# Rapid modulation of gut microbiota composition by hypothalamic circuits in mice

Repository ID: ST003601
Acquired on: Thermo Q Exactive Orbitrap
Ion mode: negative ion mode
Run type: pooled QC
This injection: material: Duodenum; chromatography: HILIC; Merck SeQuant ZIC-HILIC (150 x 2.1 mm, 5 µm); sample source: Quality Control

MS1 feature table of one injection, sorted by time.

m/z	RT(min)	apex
254.0153	10.33	3.7e5
267.9525	10.33	3.6e5
296.6168	10.33	3.6e5
332.1253	10.33	3.0e5
210.9322	10.33	2.9e5
186.9347	10.33	2.7e5
389.2042	10.33	1.9e5
302.0727	10.33	1.7e5
351.1526	10.33	1.5e5
96.9611	10.33	1.3e5
144.9246	10.33	1.2e5
82.9546	10.33	1.2e5
222.0269	10.33	1.1e5
113.0006	10.33	1.1e5
425.1808	10.33	1.1e5
178.0519	10.33	1.0e5
321.1415	10.33	7.7e4
179.0359	10.33	7.4e4
90.9861	10.33	7.3e4
111.0101	10.33	7.2e4
209.9348	10.33	6.2e4
173.0576	10.33	5.3e4
306.1127	10.33	4.6e4
210.0705	10.33	4.5e4
200.0937	10.33	4.3e4
149.9924	10.33	4.3e4
236.9534	10.33	3.8e4
173.0100	10.39	7.0e5
229.9375	10.39	6.9e5
208.9352	10.39	6.4e5
235.9539	10.39	4.6e5
68.9958	10.39	4.4e5
444.2099	10.39	4.2e5
236.9715	10.39	2.4e5
236.0053	10.39	1.5e5
513.2673	10.39	1.4e5
329.1831	10.39	1.1e5
112.0417	10.39	1.1e5
175.9427	10.39	8.9e4
122.0260	10.39	8.4e4
371.1938	10.39	7.5e4
185.9482	10.39	6.6e4
180.9740	10.39	5.7e4
249.9219	10.39	5.6e4
194.1042	10.39	4.8e4
176.0395	10.39	3.8e4
173.9584	10.39	3.7e4
120.0138	10.44	6.5e5
318.1672	10.44	4.8e5
354.1441	10.44	2.7e5
203.9373	10.44	2.0e5
157.9323	10.44	1.3e5
320.1287	10.44	9.9e4
100.9345	10.44	8.2e4
416.2154	10.44	6.9e4
356.1411	10.44	6.6e4
219.9635	10.44	6.0e4
84.9518	10.44	5.6e4
63.9926	10.44	5.0e4
237.9505	10.44	3.8e4
170.8343	10.44	3.4e4
114.0573	10.49	2.9e5
154.0587	10.49	2.7e5
368.0755	10.49	2.6e5
177.0413	10.49	1.6e5
614.3172	10.49	1.4e5
529.2618	10.49	1.3e5
116.9299	10.49	1.3e5
163.0412	10.49	1.1e5
172.0262	10.49	1.1e5
129.0400	10.49	1.1e5
154.0157	10.49	9.3e4
245.9472	10.49	9.0e4
103.0410	10.49	8.9e4
373.1732	10.49	8.8e4
124.0208	10.49	7.1e4
428.2154	10.49	7.1e4
190.0552	10.49	6.9e4
303.0834	10.49	5.7e4
140.9817	10.49	5.4e4
165.0204	10.49	4.4e4
92.0351	10.49	4.2e4
192.9297	10.49	4.1e4
166.0155	10.49	3.8e4
210.9696	10.49	3.5e4
278.9297	10.49	2.5e4
248.9219	10.54	5.1e5
205.0659	10.54	4.1e5
146.0834	10.54	2.5e5
315.1676	10.54	1.8e5
190.0189	10.54	1.7e5
80.9656	10.54	1.4e5
196.0752	10.54	1.2e5
310.1173	10.54	1.2e5
346.1623	10.54	1.1e5
124.9562	10.54	1.0e5
274.0907	10.54	9.2e4
133.0226	10.54	8.1e4
217.0656	10.54	7.6e4
152.0306	10.54	6.9e4
